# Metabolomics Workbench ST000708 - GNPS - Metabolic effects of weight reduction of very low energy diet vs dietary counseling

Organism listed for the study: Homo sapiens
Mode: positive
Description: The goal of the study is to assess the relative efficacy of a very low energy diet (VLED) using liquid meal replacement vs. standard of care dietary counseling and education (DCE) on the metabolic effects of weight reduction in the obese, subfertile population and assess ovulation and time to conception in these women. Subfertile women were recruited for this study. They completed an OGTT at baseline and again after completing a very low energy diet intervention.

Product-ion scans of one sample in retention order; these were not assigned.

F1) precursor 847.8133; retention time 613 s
strong (>30%): 548.4742 549.4861 550.4894 552.5052 573.4862 574.4893 576.5045 602.5213 830.7296
medium (5-30%): 313.2726 524.4752 547.4709 551.5017 575.5014 577.5158 578.5207 601.5167 812.7177

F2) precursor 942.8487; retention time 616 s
strong (>30%): 942.8484
medium (5-30%): 88.1132
weak (<5%): 631.5622 925.7917 939.8239

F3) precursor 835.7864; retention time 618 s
strong (>30%): 536.4734 537.4860 538.4897 561.4857 562.4895 575.4999 576.5055 577.5163 578.5209
medium (5-30%): 535.4688 548.4749 549.4843 550.4891 563.5034 564.5056 589.5178 590.5204 818.7307

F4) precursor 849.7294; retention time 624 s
strong (>30%): 549.4863 550.4897 551.5014 552.5045 575.5013 576.5049 578.5200
medium (5-30%): 548.4747 577.5165 603.5328 604.5371 832.7469
weak (<5%): 239.2357 263.2364 313.2728 547.4712 814.7303 847.0568

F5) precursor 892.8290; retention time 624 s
strong (>30%): 575.5013 577.5154 601.5158 892.8210
medium (5-30%): 88.1129 263.2316 313.2728 549.4857 599.5791 603.5248 839.7657 857.7198 857.7504 874.7905
weak (<5%): 239.2357 503.4801 591.5132 875.8693

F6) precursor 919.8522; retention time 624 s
strong (>30%): 613.8924 614.8958 615.8973 919.8513
medium (5-30%): 88.1129
weak (<5%): 612.8894

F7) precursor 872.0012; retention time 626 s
strong (>30%): 537.4700 537.4919 574.4940 575.5250 576.5004 577.5126 598.4777 601.5243 614.5968
medium (5-30%): 239.2478 497.5103 574.4639 579.5292 597.4999 600.5312 615.6312 853.7533

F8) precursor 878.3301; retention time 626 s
strong (>30%): 577.5098 578.5162 579.5225 580.5271 603.5257 604.5298 605.5344
medium (5-30%): 575.5029 576.5070 581.5303 602.5244 860.7671 861.7741
weak (<5%): 264.2417 266.2527 601.5222 606.5423 607.5497

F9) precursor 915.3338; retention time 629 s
strong (>30%): 610.8701 611.8780 915.3314
medium (5-30%): 612.8826 613.8885
weak (<5%): 592.5371 593.5374 601.5214 602.5181 609.8651 614.8891 615.5320 905.7554

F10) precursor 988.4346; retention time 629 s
strong (>30%): 906.7606 988.4271
medium (5-30%): 88.1130 906.8092
weak (<5%): 89.1180 102.0887 102.1357 563.4969 589.5140 613.8793 613.9099 830.7108 905.7114 905.7963 970.9155

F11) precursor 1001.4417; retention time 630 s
strong (>30%): 1001.4321
medium (5-30%): 102.1269 143.1239 577.5313 601.5280 652.5466 654.5907 655.5603 656.5585 680.5787 855.7527 941.7537 984.7943
weak (<5%): 88.1143 144.0948 333.2877 341.3157 628.5458

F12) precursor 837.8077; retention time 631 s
strong (>30%): 538.4897 552.5058 563.5037 564.5069 578.5192
medium (5-30%): 524.4745 535.4764 536.4775 537.4874 549.4920 550.4908 551.5009 565.5150 566.5229 577.5226 579.5359 580.5394 592.5402
